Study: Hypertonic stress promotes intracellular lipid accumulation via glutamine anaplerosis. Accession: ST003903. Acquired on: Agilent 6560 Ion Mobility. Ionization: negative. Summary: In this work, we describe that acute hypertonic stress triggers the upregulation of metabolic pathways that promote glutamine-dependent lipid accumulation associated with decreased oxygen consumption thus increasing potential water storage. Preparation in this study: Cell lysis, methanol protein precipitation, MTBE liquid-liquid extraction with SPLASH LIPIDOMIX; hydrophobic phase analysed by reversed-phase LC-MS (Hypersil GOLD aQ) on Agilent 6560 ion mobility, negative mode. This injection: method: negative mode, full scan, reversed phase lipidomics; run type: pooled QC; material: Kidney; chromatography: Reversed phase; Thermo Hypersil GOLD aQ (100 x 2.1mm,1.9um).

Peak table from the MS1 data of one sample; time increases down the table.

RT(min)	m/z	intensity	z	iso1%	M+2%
17.09	465.018	1.9e4	-	-	-
17.09	643.034	1.5e4	-	-	-
17.09	166.994	8.2e3	-	-	-
17.11	286.999	1.7e4	-	-	-
17.11	563.026	1.6e4	-	-	-
17.11	511.023	1.6e4	-	-	-
17.11	737.042	1.4e4	-	-	-
17.11	821.049	1.3e4	-	-	-
17.11	959.060	1.2e4	-	-	-
17.11	311.004	1.0e4	-	-	-
17.11	1039.067	9.9e3	-	-	-
17.11	1097.072	9.5e3	-	-	-
17.11	1473.977	8.6e3	-	-	-
17.11	1183.078	8.1e3	-	-	-
17.11	215.092	7.9e3	-	-	-
17.12	942.713	1.7e4	1	67	-
17.12	533.024	1.5e4	-	-	-
17.12	625.033	1.5e4	-	-	-
17.12	507.022	1.4e4	-	-	-
17.12	667.036	1.3e4	-	-	-
17.12	279.002	1.3e4	-	-	-
17.14	547.025	1.9e4	-	-	-
17.14	619.030	1.5e4	-	-	-
17.14	489.019	1.4e4	-	-	-
17.14	889.055	1.3e4	-	-	-
17.14	843.051	1.3e4	-	-	-
17.14	943.059	1.2e4	-	-	-
17.14	933.058	1.2e4	-	-	-
17.14	251.003	1.1e4	-	-	-
17.14	1053.068	9.6e3	-	-	-
17.14	211.000	9.5e3	-	-	-
17.16	894.943	2.4e4	-	-	-
17.16	569.026	1.7e4	-	-	-
17.16	968.802	1.5e4	1	58	-
17.17	1374.942	1.1e4	-	-	-
17.17	185.081	8.8e3	-	-	-
17.17	1189.080	8.4e3	-	-	-
17.19	1010.815	2.3e4	1	68	-
17.19	794.951	1.8e4	-	-	-
17.19	773.044	1.4e4	-	-	-
17.19	835.051	1.3e4	-	-	-
17.19	995.062	1.0e4	-	-	-
17.19	1394.914	1.0e4	-	-	-
17.20	887.721	1.7e4	1	62	-
17.20	343.007	1.2e4	-	-	-
17.20	1400.960	1.1e4	-	-	-
17.20	260.996	1.0e4	-	-	-
17.22	657.036	1.5e4	-	-	-
17.22	407.010	1.4e4	-	-	-
17.22	347.006	1.2e4	-	-	-
17.22	985.061	1.1e4	-	-	-
17.22	816.579	9.2e3	-	-	-
17.22	1155.077	8.1e3	-	-	-
17.24	317.003	1.7e4	-	-	-
17.24	501.022	1.6e4	-	-	-
17.24	304.997	1.4e4	-	-	-
17.24	869.053	1.3e4	-	-	-
17.24	918.707	1.3e4	-	-	-
17.24	1185.080	8.7e3	-	-	-
17.24	1107.068	8.5e3	-	-	-
17.24	680.959	8.2e3	-	-	-
17.25	633.033	1.6e4	-	-	-
17.25	303.004	1.4e4	-	-	-
17.25	865.053	1.3e4	-	-	-
17.25	273.015	1.1e4	-	-	-
17.25	255.003	1.1e4	-	-	-
17.25	1067.069	1.0e4	-	-	-
17.25	1165.075	8.6e3	-	-	-
17.27	844.947	2.1e4	-	-	-
17.27	873.863	1.7e4	1	62	-
17.27	345.003	1.5e4	-	-	-
17.27	833.050	1.4e4	-	-	-
17.27	829.050	1.3e4	-	-	-
17.27	873.053	1.3e4	-	-	-
17.27	238.995	8.0e3	-	-	-
17.29	244.986	1.8e4	-	-	-
17.29	1345.917	1.6e4	1	87	-
17.29	694.958	1.2e4	-	-	-
17.29	214.996	1.1e4	-	-	-
17.29	994.937	9.7e3	-	-	-
17.29	111.045	9.5e3	-	-	-
17.29	1135.074	8.8e3	-	-	-
17.29	1173.079	8.8e3	-	-	-
17.30	369.005	1.7e4	-	-	-
17.30	785.047	1.4e4	-	-	-
17.30	272.997	1.1e4	-	-	-
17.32	1179.078	8.0e3	-	-	-
17.34	845.855	8.7e3	-	-	-
17.35	257.175	7.9e3	-	-	-
17.37	273.134	1.5e4	-	-	-
17.37	1025.823	1.4e4	-	-	-
17.39	313.238	9.6e3	-	-	-
17.40	373.186	9.4e3	-	-	-
17.40	357.190	8.0e3	-	-	-
17.42	1449.977	2.4e4	-	-	-
17.42	1475.995	1.0e4	1	97	-
17.42	369.193	8.5e3	-	-	-
17.44	178.995	8.0e3	-	-	-
17.45	661.686	1.7e4	-	-	-
17.45	294.998	1.4e4	-	-	-
